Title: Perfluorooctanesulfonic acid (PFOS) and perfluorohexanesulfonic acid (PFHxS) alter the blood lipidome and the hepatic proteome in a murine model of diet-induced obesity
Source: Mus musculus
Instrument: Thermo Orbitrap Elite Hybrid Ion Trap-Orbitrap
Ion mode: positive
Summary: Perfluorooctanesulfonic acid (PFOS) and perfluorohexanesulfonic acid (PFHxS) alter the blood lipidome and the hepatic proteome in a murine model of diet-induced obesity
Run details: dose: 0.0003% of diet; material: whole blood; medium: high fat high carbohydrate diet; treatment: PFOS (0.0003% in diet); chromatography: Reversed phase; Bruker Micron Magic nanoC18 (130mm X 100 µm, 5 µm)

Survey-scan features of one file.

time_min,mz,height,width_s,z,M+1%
37.49,385.256,8.4e2,9,-,-
37.52,373.104,6.3e3,72,-,-
37.52,353.049,2.9e3,13,-,-
37.52,391.285,1.1e3,15,-,-
37.52,360.067,9.3e2,19,-,-
37.52,371.576,7.4e2,14,-,-
37.54,437.214,2.3e3,6,-,-
37.54,415.232,1.5e3,6,-,-
37.57,433.075,1.7e3,22,-,-
37.57,355.333,9.6e2,41,-,-
37.57,361.273,9.2e2,16,-,-
37.57,400.045,9.0e2,30,-,-
37.59,359.056,3.4e3,36,-,-
37.59,637.310,2.8e3,33,1,40
37.59,649.113,1.3e3,9,-,-
37.64,611.167,2.7e3,34,-,-
37.64,812.671,9.4e2,56,-,-
37.69,369.086,3.9e3,64,1,23
37.69,427.089,1.7e3,36,-,-
37.69,355.267,1.7e3,63,-,-
37.77,544.338,1.5e3,274,-,-
37.77,607.115,1.4e3,113,-,-
37.77,581.084,1.0e3,91,-,-
37.77,406.139,1.0e3,54,-,-
37.84,365.284,6.7e3,97,-,-
37.84,531.117,3.8e3,57,-,-
37.84,610.183,3.3e3,47,1,48
37.84,781.554,2.4e3,144,-,-
37.84,383.331,2.3e3,171,-,-
37.84,381.298,2.2e3,75,-,-
37.84,537.149,1.5e3,81,-,-
37.84,689.558,1.3e3,223,-,-
37.84,361.235,1.2e3,34,-,-
37.84,384.299,1.1e3,167,-,-
37.84,383.027,1.1e3,51,-,-
37.91,496.339,6.2e3,257,-,-
37.91,353.267,1.4e3,94,-,-
37.91,628.537,1.3e3,47,-,-
37.91,1149.325,1.1e3,50,-,-
37.91,436.590,1.1e3,38,-,-
37.91,604.537,1.0e3,122,-,-
37.91,711.145,9.4e2,73,-,-
37.91,1294.363,8.9e2,70,-,-
37.91,557.173,8.7e2,35,-,-
37.91,840.573,7.8e2,78,-,-
37.98,639.088,4.4e3,83,1,57
37.98,522.355,2.7e3,54,-,-
37.98,639.072,2.4e3,71,1,38
37.98,550.385,2.0e3,185,-,-
37.98,655.315,2.0e3,87,-,-
37.98,715.086,1.6e3,57,1,56
37.98,741.525,1.6e3,90,-,-
37.98,1220.344,1.6e3,70,1,94
37.98,739.649,1.5e3,108,-,-
37.98,549.073,1.5e3,61,-,-
37.98,1295.364,1.2e3,74,-,-
37.98,815.562,1.1e3,64,-,-
37.98,1077.303,1.1e3,42,-,-
37.98,493.014,1.1e3,20,-,-
37.98,566.053,1.1e3,108,-,-
37.98,637.145,1.1e3,108,-,-
37.98,523.114,1.0e3,60,-,-
37.98,638.402,9.8e2,25,-,-
37.98,699.056,9.7e2,85,-,-
37.98,798.563,9.4e2,87,-,-
37.98,626.037,9.3e2,45,-,-
37.98,625.020,9.0e2,45,-,-
37.98,522.118,8.4e2,39,-,-
37.98,482.324,8.1e2,55,-,-
38.04,399.039,1.8e3,81,-,-
38.04,785.652,1.3e3,217,-,-
38.04,832.511,1.1e3,64,-,-
38.04,768.552,9.0e2,27,-,-
38.04,623.503,7.8e2,69,-,-
38.11,473.039,3.4e3,144,1,29
38.11,480.157,3.0e3,41,-,-
38.11,367.300,2.8e3,102,-,-
38.11,533.115,9.2e2,44,-,-
38.11,385.347,7.9e2,38,-,-
38.17,417.039,4.6e3,39,-,-
38.17,363.250,3.3e3,27,-,-
38.17,469.081,2.7e3,84,-,-
38.17,441.104,1.4e3,50,-,-
38.17,366.288,1.3e3,98,-,-
38.17,710.148,1.2e3,94,-,-
38.17,492.035,1.0e3,19,-,-
38.17,759.636,9.9e2,133,-,-
38.17,856.246,9.4e2,28,-,-
38.17,830.552,8.7e2,108,-,-
38.21,389.306,4.1e3,24,-,-
38.21,575.503,1.1e3,112,-,-
38.21,580.361,9.8e2,26,-,-
38.21,442.301,9.6e2,77,-,-
38.21,469.137,9.0e2,13,-,-
38.27,473.076,2.0e3,81,-,-
38.27,530.323,1.6e3,35,-,-
38.27,636.422,1.6e3,84,-,-
38.27,532.118,1.4e3,59,-,-
38.27,812.542,8.7e2,109,-,-
38.30,395.368,9.5e2,54,-,-
38.32,380.268,1.5e3,273,-,-
38.32,365.265,1.1e3,19,-,-
38.32,456.120,1.1e3,55,-,-
38.37,507.083,2.1e3,67,-,-
38.37,531.102,8.4e2,20,-,-
38.37,658.915,7.2e2,23,-,-
38.43,579.552,1.8e3,85,1,36
38.43,471.344,1.7e3,85,-,-
38.43,597.563,1.5e3,78,-,-
38.43,595.583,1.4e3,82,-,-
38.43,355.455,8.7e2,32,-,-
38.48,385.274,2.2e3,14,-,-
38.48,680.425,1.3e3,25,-,-
38.55,702.439,1.4e3,23,-,-
38.55,491.085,1.3e3,35,-,-
38.61,357.260,1.9e3,27,-,-
38.61,359.297,1.3e3,84,-,-
38.61,401.288,1.3e3,44,-,-
38.61,684.007,9.4e2,64,-,-
38.61,746.465,8.7e2,27,-,-
38.61,460.988,7.6e2,29,-,-
38.66,502.292,2.4e3,19,-,-
38.66,361.273,2.2e3,12,-,-
38.66,858.584,1.2e3,156,-,-
38.66,449.096,1.1e3,72,-,-
38.66,354.337,9.3e2,46,-,-
38.69,654.124,9.6e2,46,-,-
38.75,455.120,4.7e3,97,-,-
38.75,947.218,1.1e3,48,1,90
38.75,1002.285,1.0e3,43,-,-
38.75,1077.304,9.3e2,27,-,-
38.75,547.094,9.2e2,28,-,-
38.75,563.132,8.7e2,22,-,-
38.75,1264.324,8.3e2,38,-,-
38.75,837.217,7.5e2,15,-,-
38.82,1296.362,9.9e2,72,1,85
38.82,727.142,8.7e2,34,-,-
38.82,478.998,7.9e2,30,-,-
38.82,420.030,7.3e2,19,-,-
38.90,361.234,1.4e3,50,-,-
38.90,566.569,8.0e2,22,-,-
38.90,507.065,7.7e2,23,-,-
38.90,385.347,7.5e2,24,-,-
38.90,914.193,7.0e2,32,-,-
38.93,785.164,1.1e3,58,-,-
38.93,713.090,9.6e2,103,-,-
38.93,365.264,7.0e2,16,-,-
38.97,431.069,4.0e3,37,-,-
38.97,607.619,9.4e2,60,-,-
38.97,355.445,8.0e2,16,-,-
39.04,395.368,7.9e2,31,-,-
39.06,354.668,1.0e3,22,-,-
39.06,415.356,8.1e2,14,-,-
39.11,363.022,1.2e3,152,-,-
39.11,815.562,6.6e2,19,-,-
39.13,387.289,1.2e3,13,-,-
39.13,413.265,1.2e3,14,-,-
39.13,838.557,8.3e2,19,-,-
39.13,751.545,7.4e2,18,-,-
39.18,397.078,1.6e3,101,-,-
39.18,355.342,9.9e2,22,-,-
39.21,399.251,3.6e3,11,-,-
39.21,419.037,1.3e3,58,-,-
39.26,365.135,3.8e3,19,1,26
39.26,355.484,1.1e3,31,-,-
39.26,655.102,7.9e2,20,-,-
39.32,400.005,9.1e2,42,-,-
39.41,355.505,1.3e3,16,-,-
39.41,411.636,8.8e2,16,-,-
39.50,455.121,3.9e3,27,-,-
39.50,553.388,2.2e3,32,-,-
39.57,364.260,7.3e3,47,-,-
39.57,369.086,5.2e3,21,-,-
39.57,375.078,5.2e3,18,-,-
39.57,713.106,5.1e3,21,-,-
39.57,403.981,5.0e3,47,-,-
39.57,393.298,4.6e3,49,-,-
39.57,397.117,4.5e3,21,-,-
39.57,478.000,4.4e3,48,-,-
39.57,355.336,4.4e3,17,-,-
39.57,355.520,4.0e3,32,-,-
39.57,461.951,4.0e3,45,-,-
39.57,355.464,3.8e3,21,-,-
39.57,501.087,3.4e3,45,-,-
39.57,354.661,3.4e3,28,-,-
39.57,354.674,3.3e3,21,-,-
39.57,354.806,3.1e3,50,-,-
39.57,462.948,3.1e3,47,-,-
39.57,354.647,3.1e3,12,-,-
39.57,457.083,2.5e3,54,-,-
39.57,842.172,2.2e3,17,-,-
39.57,355.600,1.8e3,28,-,-
39.57,355.420,1.8e3,18,-,-
39.65,577.517,7.3e3,41,-,-
39.65,624.040,6.5e3,48,-,-
39.65,566.070,6.5e3,41,1,31
39.65,740.520,6.3e3,45,-,-
39.65,756.551,6.2e3,45,1,44
39.65,381.297,6.2e3,40,-,-
39.65,732.551,6.2e3,41,1,46
